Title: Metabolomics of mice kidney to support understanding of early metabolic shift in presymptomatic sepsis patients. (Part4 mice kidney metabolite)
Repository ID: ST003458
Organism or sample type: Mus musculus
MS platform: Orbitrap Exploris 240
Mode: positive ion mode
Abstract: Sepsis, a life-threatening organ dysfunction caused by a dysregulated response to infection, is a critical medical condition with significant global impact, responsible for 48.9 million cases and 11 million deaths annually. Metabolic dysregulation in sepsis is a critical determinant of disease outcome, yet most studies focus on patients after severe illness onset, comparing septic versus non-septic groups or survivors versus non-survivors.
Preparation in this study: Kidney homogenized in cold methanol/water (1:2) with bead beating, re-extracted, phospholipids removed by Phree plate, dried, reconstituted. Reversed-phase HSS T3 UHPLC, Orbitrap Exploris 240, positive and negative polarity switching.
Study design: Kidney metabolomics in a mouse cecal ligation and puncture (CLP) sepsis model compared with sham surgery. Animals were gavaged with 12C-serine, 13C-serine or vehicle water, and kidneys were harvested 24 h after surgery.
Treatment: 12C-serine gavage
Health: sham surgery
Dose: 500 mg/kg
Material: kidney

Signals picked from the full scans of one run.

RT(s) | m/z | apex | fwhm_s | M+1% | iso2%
2 | 73.065 | 4.4e6 | 10 | - | -
5 | 73.065 | 2.7e6 | 3 | - | -
18 | 117.959 | 2.2e6 | 6 | 1 | 9
18 | 132.958 | 1.9e6 | 13 | 2 | -
55 | 203.223 | 5.2e7 | 3 | 10 | 1
55 | 129.139 | 5.7e6 | 3 | 8 | -
57 | 146.165 | 1.2e7 | 4 | 8 | -
60 | 84.960 | 3.0e6 | 2 | 1 | -
61 | 119.019 | 2.5e6 | 3 | 2 | 15
64 | 169.095 | 3.2e6 | 3 | - | -
64 | 130.086 | 2.1e6 | 3 | 6 | -
65 | 122.924 | 8.6e6 | 3 | - | -
65 | 180.904 | 7.7e6 | 3 | - | -
65 | 242.925 | 6.8e6 | 3 | - | -
65 | 258.899 | 4.9e6 | 3 | - | -
65 | 164.930 | 4.5e6 | 3 | - | -
65 | 207.051 | 4.1e6 | 3 | 6 | 7
65 | 226.951 | 3.8e6 | 3 | - | -
65 | 90.977 | 3.6e6 | 3 | - | -
65 | 191.077 | 3.2e6 | 3 | 7 | -
65 | 223.025 | 2.8e6 | 3 | - | -
65 | 174.938 | 2.4e6 | 3 | - | -
65 | 158.964 | 2.4e6 | 3 | - | -
65 | 142.948 | 2.0e6 | 3 | - | -
66 | 196.878 | 5.0e6 | 3 | - | -
66 | 219.027 | 1.4e7 | 2 | - | -
67 | 203.053 | 1.9e7 | 3 | - | -
67 | 205.155 | 6.0e6 | 3 | 10 | -
67 | 241.031 | 4.7e6 | 3 | 5 | 7
67 | 76.039 | 3.1e6 | 3 | 2 | -
68 | 309.166 | 8.2e6 | 5 | 13 | 2
68 | 198.097 | 5.3e6 | 3 | 7 | -
68 | 148.004 | 4.5e6 | 3 | - | -
68 | 106.050 | 3.5e6 | 3 | - | -
68 | 191.139 | 3.5e6 | 3 | 7 | -
68 | 412.113 | 2.0e6 | 3 | 13 | -
68 | 126.022 | 4.2e7 | 3 | 2 | 5
68 | 156.077 | 3.3e7 | 3 | 7 | -
68 | 110.071 | 8.6e6 | 3 | 6 | -
68 | 170.092 | 6.7e6 | 3 | 7 | -
68 | 113.000 | 6.4e6 | 3 | 1 | -
68 | 189.160 | 6.0e6 | 3 | 9 | -
68 | 251.037 | 2.8e6 | 3 | - | -
69 | 184.073 | 1.6e7 | 3 | 5 | 1
70 | 272.089 | 1.2e7 | 3 | 9 | 1
70 | 90.055 | 8.6e6 | 2 | 3 | -
71 | 147.076 | 5.7e6 | 2 | 5 | -
72 | 120.102 | 3.2e8 | 3 | 0 | -
72 | 102.091 | 2.9e7 | 3 | 6 | -
72 | 121.105 | 1.7e7 | 3 | 2 | -
72 | 203.175 | 3.9e6 | 3 | - | -
72 | 275.173 | 1.9e6 | 3 | 11 | -
73 | 175.119 | 5.1e7 | 3 | 7 | -
73 | 258.110 | 1.9e7 | 3 | 8 | 1
73 | 148.060 | 2.5e7 | 3 | 5 | 1
73 | 170.092 | 1.6e7 | 3 | 8 | -
73 | 192.123 | 1.0e7 | 3 | 8 | -
73 | 130.050 | 7.3e6 | 3 | 5 | -
73 | 84.044 | 2.5e6 | 3 | - | -
73 | 157.170 | 2.2e6 | 3 | - | -
73 | 124.087 | 2.1e6 | 3 | - | -
74 | 198.124 | 4.4e6 | 3 | - | -
76 | 104.107 | 5.9e8 | 4 | 0 | -
77 | 221.186 | 3.4e7 | 3 | 10 | 1
77 | 105.110 | 3.1e7 | 4 | 3 | -
77 | 207.207 | 3.4e6 | 3 | 10 | -
78 | 118.086 | 6.6e7 | 3 | 5 | -
79 | 173.042 | 9.4e6 | 3 | - | -
79 | 246.156 | 4.8e6 | 3 | 9 | -
79 | 168.087 | 4.2e6 | 3 | 5 | -
80 | 198.089 | 1.5e8 | 3 | 6 | 1
80 | 187.037 | 4.8e7 | 3 | 4 | 1
80 | 113.000 | 4.0e7 | 3 | 1 | 1
80 | 613.015 | 7.4e6 | 2 | - | -
80 | 373.066 | 6.4e6 | 2 | 11 | -
80 | 209.019 | 6.0e6 | 3 | - | -
80 | 395.048 | 2.8e6 | 2 | - | -
81 | 246.181 | 6.6e6 | 3 | 13 | -
81 | 104.071 | 2.1e7 | 3 | 4 | -
81 | 262.140 | 6.8e6 | 3 | 11 | -
81 | 120.102 | 5.6e6 | 7 | - | -
81 | 319.161 | 5.0e6 | 3 | 13 | -
82 | 87.044 | 8.8e6 | 3 | - | -
82 | 86.060 | 4.5e6 | 3 | - | -
83 | 103.039 | 4.9e6 | 2 | 8 | -
83 | 171.169 | 3.2e8 | 3 | 8 | 1
83 | 170.163 | 4.3e6 | 3 | - | -
83 | 332.274 | 3.7e6 | 2 | - | -
83 | 102.091 | 3.1e6 | 3 | 5 | -
84 | 162.112 | 4.5e8 | 3 | 8 | 1
84 | 103.039 | 1.1e7 | 3 | 4 | -
84 | 202.078 | 3.2e6 | 4 | - | -
84 | 323.218 | 2.5e6 | 3 | - | -
85 | 173.042 | 2.1e6 | 4 | - | -
86 | 151.144 | 2.0e6 | 3 | - | -
87 | 76.076 | 1.3e7 | 3 | 4 | -
87 | 120.102 | 5.1e6 | 10 | - | -
88 | 116.070 | 1.2e8 | 3 | 0 | -
88 | 70.065 | 2.2e7 | 3 | - | -
88 | 117.074 | 6.4e6 | 3 | 2 | -
88 | 400.117 | 2.4e6 | 2 | - | -
88 | 337.161 | 2.0e6 | 3 | 17 | -
89 | 137.071 | 2.5e6 | 3 | 10 | -
90 | 138.055 | 1.2e7 | 3 | 8 | -
90 | 173.042 | 4.5e6 | 3 | - | -
90 | 168.087 | 1.9e6 | 3 | - | -
93 | 132.077 | 1.0e8 | 3 | 4 | -
93 | 114.066 | 4.0e7 | 3 | - | -
93 | 146.118 | 1.0e7 | 2 | 7 | -
93 | 144.102 | 5.8e6 | 2 | 9 | -
93 | 90.055 | 4.1e6 | 3 | 3 | -
93 | 263.146 | 3.1e6 | 3 | 10 | -
94 | 143.082 | 2.7e6 | 3 | - | -
95 | 169.097 | 2.5e6 | 3 | 8 | -
96 | 134.117 | 5.2e7 | 3 | 6 | -
97 | 230.096 | 3.9e7 | 3 | 9 | 4
97 | 186.106 | 3.8e6 | 3 | 10 | 4
104 | 74.096 | 2.0e6 | 4 | 5 | -
106 | 203.150 | 1.5e7 | 4 | 9 | -
106 | 281.107 | 2.4e6 | 4 | 12 | 4
109 | 229.118 | 2.4e6 | 3 | 10 | -
109 | 229.129 | 2.0e6 | 3 | 10 | -
110 | 118.086 | 1.9e7 | 4 | 5 | -
111 | 72.081 | 2.1e7 | 3 | 0 | -
113 | 265.112 | 1.7e7 | 3 | 12 | 4
113 | 122.071 | 3.2e6 | 3 | 6 | -
113 | 198.209 | 8.5e6 | 3 | 26 | -
114 | 224.128 | 7.7e6 | 9 | 13 | 1
114 | 205.118 | 2.2e6 | 3 | 10 | -
115 | 274.187 | 3.2e6 | 3 | 10 | -
115 | 116.071 | 2.2e6 | 4 | 6 | -
116 | 162.076 | 8.6e6 | 4 | 6 | 1
116 | 130.050 | 2.0e6 | 4 | 6 | -
120 | 205.100 | 1.2e7 | 4 | 8 | 4
129 | 160.133 | 4.6e7 | 4 | 9 | -
129 | 246.145 | 2.2e6 | 3 | 10 | -
129 | 101.060 | 2.0e6 | 4 | 5 | -
140 | 150.058 | 9.9e6 | 4 | 6 | 5
140 | 133.032 | 3.1e6 | 4 | 5 | 5
140 | 104.053 | 2.0e6 | 4 | 5 | 4
147 | 204.123 | 1.1e8 | 4 | 10 | 1
158 | 130.050 | 1.1e7 | 4 | 5 | 1
158 | 84.044 | 2.1e6 | 5 | 4 | -
170 | 146.092 | 2.7e6 | 3 | 6 | -
171 | 133.050 | 2.8e6 | 5 | 5 | 1
172 | 187.058 | 3.5e6 | 6 | 6 | 1
172 | 150.076 | 2.0e6 | 4 | 5 | 1
221 | 136.062 | 2.7e6 | 5 | 5 | -
228 | 86.096 | 3.6e6 | 2 | 10 | -
230 | 132.102 | 7.5e6 | 5 | 7 | -
230 | 86.096 | 6.9e6 | 4 | 5 | -
239 | 96.159 | 1.8e6 | 2 | - | -
242 | 142.165 | 1.6e7 | 5 | 7 | 1
242 | 96.159 | 8.5e6 | 5 | 5 | -
242 | 141.158 | 2.5e6 | 5 | - | -
247 | 150.055 | 2.0e6 | 7 | 8 | -
251 | 132.102 | 2.5e7 | 5 | 7 | -
251 | 86.096 | 1.9e7 | 3 | 5 | -
253 | 222.112 | 2.4e6 | 5 | 12 | -
257 | 137.046 | 9.0e7 | 4 | 5 | -
257 | 159.028 | 9.2e6 | 4 | 5 | -
257 | 273.084 | 4.1e6 | 4 | 10 | -
257 | 295.066 | 3.5e6 | 4 | 10 | -
258 | 224.128 | 1.9e7 | 6 | 12 | 1
258 | 248.149 | 9.0e6 | 3 | 12 | -
258 | 80.049 | 2.2e6 | 21 | 6 | -
258 | 288.203 | 2.1e6 | 3 | 12 | -
263 | 226.082 | 2.3e6 | 3 | 10 | -
264 | 219.134 | 4.4e6 | 4 | 10 | -
265 | 182.081 | 1.6e7 | 4 | 10 | -
265 | 165.055 | 6.3e6 | 3 | 11 | -
265 | 136.076 | 2.9e6 | 3 | 9 | -
265 | 338.182 | 2.6e6 | 3 | 17 | -
266 | 288.203 | 9.9e6 | 3 | 12 | 1
267 | 158.154 | 3.1e6 | 3 | 10 | -
268 | 202.119 | 2.2e6 | 4 | 7 | -
268 | 345.225 | 1.9e6 | 3 | 15 | -
269 | 304.139 | 3.4e6 | 3 | 14 | -
271 | 202.180 | 6.2e7 | 3 | 12 | -
272 | 282.120 | 5.9e6 | 3 | 11 | 1
272 | 371.113 | 4.5e6 | 3 | 14 | 4
272 | 204.134 | 1.9e6 | 2 | 7 | -
273 | 213.123 | 2.1e6 | 18 | 11 | 1
274 | 153.041 | 5.6e6 | 3 | 6 | -
275 | 260.161 | 3.8e6 | 3 | 11 | -
276 | 248.149 | 9.9e6 | 3 | 12 | 1
276 | 175.108 | 2.0e6 | 3 | 8 | -
276 | 171.149 | 2.0e7 | 3 | 9 | -
276 | 267.059 | 4.0e6 | 3 | 10 | -
276 | 113.035 | 3.5e6 | 3 | 4 | 2
276 | 233.150 | 2.5e6 | 3 | 11 | -
277 | 221.095 | 2.1e6 | 3 | 8 | -
280 | 338.182 | 4.6e6 | 3 | 15 | 2
280 | 247.129 | 1.9e6 | 4 | 10 | -
280 | 260.160 | 7.2e6 | 3 | 12 | -
280 | 338.075 | 2.0e6 | 3 | 10 | -
283 | 123.055 | 2.6e8 | 3 | 0 | -
283 | 124.059 | 1.7e7 | 3 | 2 | -
285 | 233.150 | 5.3e6 | 3 | 11 | -
286 | 194.118 | 7.2e6 | 8 | 12 | -
286 | 271.140 | 5.8e6 | 3 | 11 | -
287 | 267.134 | 2.5e7 | 3 | 14 | 1
287 | 219.712 | 2.3e6 | 3 | 26 | -
287 | 166.072 | 2.7e6 | 3 | 8 | -
287 | 218.139 | 2.4e6 | 3 | 10 | -
289 | 288.203 | 3.2e6 | 4 | 12 | -
291 | 276.144 | 1.9e7 | 3 | 13 | 1
296 | 261.144 | 2.3e6 | 3 | 12 | -
296 | 153.066 | 1.9e6 | 3 | 8 | -
300 | 203.139 | 9.0e6 | 3 | 10 | -
300 | 86.096 | 2.6e6 | 3 | 5 | -
302 | 288.203 | 1.1e7 | 3 | 13 | 1
302 | 247.111 | 4.2e6 | 3 | 11 | 4
303 | 537.169 | 1.6e7 | 3 | 24 | 5
303 | 269.088 | 1.6e7 | 3 | 11 | 1
303 | 559.151 | 1.2e7 | 3 | 23 | 5
303 | 322.187 | 8.9e6 | 3 | 16 | 2
303 | 261.144 | 5.5e6 | 3 | 11 | -
303 | 529.225 | 4.6e6 | 3 | 26 | -
303 | 362.086 | 4.4e7 | 3 | 12 | 2
303 | 137.046 | 4.2e7 | 3 | 5 | -
303 | 262.165 | 1.2e7 | 3 | 12 | 2
304 | 310.176 | 2.1e6 | 7 | 16 | 2
305 | 291.070 | 4.5e6 | 5 | - | -
308 | 203.139 | 7.9e6 | 3 | 9 | -
308 | 86.096 | 2.4e6 | 3 | 5 | -
309 | 151.096 | 3.9e6 | 3 | 7 | -
311 | 137.046 | 7.3e6 | 3 | 5 | -
311 | 275.075 | 1.8e6 | 3 | 10 | -
313 | 556.309 | 2.0e6 | 3 | 27 | -
314 | 189.123 | 6.5e6 | 3 | 9 | -
316 | 219.134 | 3.8e6 | 4 | 9 | -
319 | 217.155 | 1.3e7 | 3 | 11 | -
321 | 153.041 | 3.8e6 | 3 | 6 | -
321 | 285.083 | 2.3e6 | 3 | - | -
321 | 307.065 | 2.0e6 | 3 | 10 | -
321 | 235.658 | 2.0e6 | 3 | 22 | -
322 | 290.160 | 8.4e6 | 3 | 14 | -
323 | 268.104 | 3.6e7 | 3 | 10 | 1
325 | 243.183 | 9.0e6 | 3 | 27 | -
325 | 485.359 | 2.1e6 | 3 | 29 | -
326 | 76.039 | 1.8e6 | 3 | - | -
327 | 164.074 | 1.9e6 | 3 | - | -
328 | 288.203 | 3.3e6 | 3 | 11 | -
331 | 174.136 | 1.2e8 | 3 | 10 | 1
331 | 128.131 | 4.1e7 | 3 | 8 | -
331 | 127.125 | 8.8e6 | 2 | - | -
331 | 196.118 | 3.9e6 | 3 | 9 | -
331 | 157.110 | 1.9e6 | 3 | 7 | 3
332 | 173.130 | 8.2e6 | 3 | - | -
332 | 359.240 | 4.6e6 | 3 | 15 | -
332 | 232.154 | 3.9e6 | 3 | 12 | 6
333 | 322.187 | 6.6e6 | 3 | 14 | -
334 | 233.150 | 2.2e6 | 3 | 11 | -
334 | 227.139 | 1.8e6 | 3 | 12 | -
334 | 166.086 | 6.9e7 | 3 | 10 | -
334 | 120.081 | 4.2e7 | 3 | 8 | -
334 | 188.068 | 2.7e6 | 3 | - | -
334 | 149.060 | 1.8e6 | 3 | 12 | -
335 | 249.127 | 5.8e6 | 3 | 11 | 5
335 | 418.753 | 1.9e6 | 3 | 45 | -
336 | 643.391 | 2.0e6 | 3 | 72 | -
338 | 243.183 | 1.2e7 | 3 | 29 | -
338 | 570.325 | 4.5e6 | 3 | 28 | 5
338 | 485.359 | 2.1e6 | 3 | 28 | -
339 | 253.118 | 3.6e6 | 3 | 12 | -
340 | 302.196 | 2.8e6 | 3 | 16 | -
340 | 195.123 | 9.7e6 | 3 | 9 | 1
340 | 281.150 | 7.4e6 | 3 | 15 | -
341 | 219.134 | 5.6e6 | 3 | 10 | -
342 | 494.261 | 2.6e6 | 3 | 27 | -
344 | 203.139 | 6.5e6 | 3 | 10 | -
344 | 286.182 | 2.0e6 | 3 | 29 | -
344 | 246.145 | 2.3e6 | 3 | 11 | -
345 | 357.747 | 3.3e6 | 3 | 38 | -
345 | 384.772 | 2.7e6 | 3 | 44 | -
347 | 90.055 | 1.9e6 | 3 | - | -
348 | 220.118 | 8.5e7 | 3 | 10 | 1
348 | 242.100 | 1.7e7 | 3 | 9 | 1
348 | 260.160 | 1.1e7 | 3 | 11 | 1
348 | 461.211 | 6.8e6 | 3 | 20 | -
348 | 202.107 | 3.1e6 | 3 | 10 | -
348 | 243.134 | 2.9e6 | 3 | 12 | -
348 | 242.150 | 2.7e6 | 3 | 13 | -
348 | 237.123 | 3.9e6 | 3 | 13 | -
349 | 196.097 | 3.2e6 | 3 | 12 | -
349 | 249.127 | 2.5e6 | 3 | 11 | 3
349 | 384.115 | 1.9e6 | 3 | 19 | -
350 | 265.122 | 2.1e6 | 3 | 11 | -
352 | 203.139 | 1.4e7 | 3 | 9 | -
352 | 132.102 | 2.3e6 | 3 | 7 | -
352 | 225.121 | 1.9e6 | 3 | 8 | -
352 | 115.039 | 7.2e6 | 3 | 6 | -
353 | 233.150 | 1.1e7 | 3 | 10 | 1
354 | 304.176 | 3.8e6 | 3 | 16 | -
354 | 384.772 | 2.9e6 | 3 | 48 | -
354 | 316.212 | 1.3e7 | 3 | 17 | 2
357 | 231.170 | 1.3e7 | 3 | 12 | 1
357 | 344.211 | 2.0e6 | 3 | 32 | -
358 | 250.093 | 1.2e7 | 3 | 10 | -
359 | 243.134 | 4.4e6 | 3 | 12 | -
359 | 261.144 | 3.1e6 | 3 | 12 | -
360 | 203.139 | 1.2e7 | 3 | 9 | -
360 | 86.096 | 4.1e6 | 3 | 4 | -
360 | 233.150 | 3.8e6 | 3 | 11 | -
360 | 225.121 | 1.9e6 | 3 | - | -
360 | 239.149 | 1.2e7 | 3 | 11 | -
361 | 247.129 | 3.8e6 | 3 | 10 | -
361 | 475.265 | 2.6e6 | 3 | 45 | -
362 | 423.258 | 2.3e6 | 3 | 38 | -
362 | 274.176 | 2.2e6 | 3 | 11 | -
363 | 235.111 | 3.9e6 | 3 | 8 | 5
364 | 410.227 | 1.8e7 | 3 | 44 | -
364 | 295.165 | 6.0e6 | 3 | 16 | -
364 | 586.772 | 3.9e6 | 3 | 58 | -
364 | 253.118 | 3.2e6 | 3 | 14 | -
365 | 500.259 | 1.8e7 | 3 | 49 | -
365 | 280.129 | 3.8e6 | 3 | 11 | -
365 | 302.219 | 3.5e6 | 3 | 13 | -
366 | 350.217 | 3.8e6 | 3 | 33 | -
366 | 300.199 | 2.2e6 | 4 | 34 | -
366 | 294.145 | 2.2e6 | 3 | 15 | -
367 | 676.358 | 1.9e6 | 3 | 78 | -
368 | 263.142 | 4.6e6 | 3 | 11 | -
368 | 235.111 | 2.3e6 | 3 | - | -
368 | 159.065 | 2.9e6 | 4 | 9 | -
369 | 188.071 | 1.3e7 | 3 | 15 | -
369 | 205.097 | 7.8e6 | 3 | 14 | -
370 | 316.212 | 2.2e7 | 3 | 18 | -
370 | 231.170 | 1.8e7 | 3 | 12 | 1
370 | 229.155 | 6.2e6 | 4 | 12 | -
370 | 295.165 | 3.2e6 | 3 | 16 | -
370 | 387.272 | 3.1e6 | 3 | 19 | -
370 | 644.336 | 2.3e6 | 3 | 30 | -
370 | 247.165 | 4.1e6 | 3 | 11 | -
370 | 302.219 | 3.1e6 | 3 | 14 | -
372 | 267.134 | 9.2e6 | 3 | 14 | -
372 | 237.123 | 9.2e6 | 3 | 14 | -
372 | 421.764 | 5.7e6 | 3 | 41 | -
372 | 155.154 | 5.7e6 | 4 | 11 | -
372 | 146.118 | 4.4e6 | 3 | 6 | -
372 | 473.761 | 3.8e6 | 3 | 53 | -
373 | 300.200 | 7.1e6 | 3 | 8 | -
373 | 283.175 | 5.6e6 | 3 | 13 | -
373 | 246.170 | 4.1e6 | 3 | 13 | -
373 | 599.391 | 1.9e6 | 3 | 33 | -
374 | 509.794 | 2.4e6 | 3 | 57 | -
375 | 261.127 | 4.8e6 | 3 | 11 | -
375 | 263.142 | 3.2e6 | 3 | 10 | -
375 | 277.118 | 2.7e6 | 3 | 15 | -
375 | 295.129 | 2.7e6 | 3 | 15 | -
376 | 217.155 | 1.2e7 | 3 | 10 | -
376 | 86.096 | 3.0e6 | 3 | 6 | -
377 | 378.248 | 4.9e6 | 3 | 40 | -
379 | 231.170 | 4.5e7 | 3 | 12 | 1
379 | 253.152 | 4.3e6 | 3 | 13 | -
379 | 461.334 | 3.5e6 | 2 | - | -
379 | 490.910 | 1.8e6 | 3 | 87 | -
380 | 217.155 | 9.6e6 | 3 | 13 | -
380 | 267.134 | 2.1e6 | 3 | - | -
380 | 237.123 | 7.1e6 | 3 | 13 | -
381 | 130.159 | 2.1e6 | 3 | - | -
382 | 456.743 | 1.3e7 | 3 | 46 | -
382 | 114.091 | 9.1e6 | 3 | 7 | -
382 | 344.228 | 6.3e6 | 3 | 14 | -
382 | 327.202 | 2.1e6 | 3 | - | -
382 | 265.155 | 5.0e6 | 3 | 15 | -
382 | 563.851 | 2.8e6 | 3 | 54 | -
382 | 486.244 | 2.7e6 | 3 | 50 | -
384 | 180.102 | 6.0e6 | 3 | - | -
384 | 120.081 | 2.1e6 | 3 | - | -
385 | 263.142 | 2.9e6 | 3 | - | -
386 | 105.033 | 3.2e6 | 3 | - | -
386 | 180.066 | 3.0e6 | 3 | - | -
386 | 780.947 | 2.6e6 | 3 | 92 | -
387 | 234.134 | 1.0e8 | 3 | 11 | 1
387 | 256.116 | 2.4e7 | 3 | 11 | -
387 | 295.165 | 4.6e6 | 3 | 17 | -
387 | 489.242 | 4.1e6 | 2 | - | -
388 | 104.071 | 9.8e6 | 3 | - | -
388 | 202.107 | 2.1e6 | 3 | - | -
388 | 216.123 | 2.1e6 | 3 | - | -
388 | 733.902 | 2.2e6 | 3 | 90 | -
389 | 245.186 | 1.3e7 | 3 | 13 | -
389 | 388.254 | 7.7e6 | 3 | 22 | -
389 | 658.360 | 4.4e6 | 3 | 66 | -
389 | 450.761 | 3.2e6 | 3 | 43 | -
390 | 559.672 | 7.9e6 | 3 | 90 | -
390 | 263.142 | 8.7e6 | 3 | 11 | -
390 | 478.319 | 7.9e6 | 3 | 53 | -
390 | 472.325 | 4.0e6 | 3 | 21 | -
390 | 420.006 | 3.0e6 | 3 | 49 | -
390 | 227.175 | 2.7e6 | 3 | 15 | -
390 | 420.256 | 2.6e6 | 3 | - | -
391 | 787.955 | 4.2e6 | 3 | 86 | -
391 | 243.170 | 3.5e6 | 3 | 12 | -
392 | 265.155 | 2.5e7 | 3 | 15 | -
392 | 287.137 | 2.5e6 | 3 | 15 | -
392 | 497.620 | 2.1e6 | 3 | 61 | -
393 | 274.176 | 3.0e6 | 3 | - | -
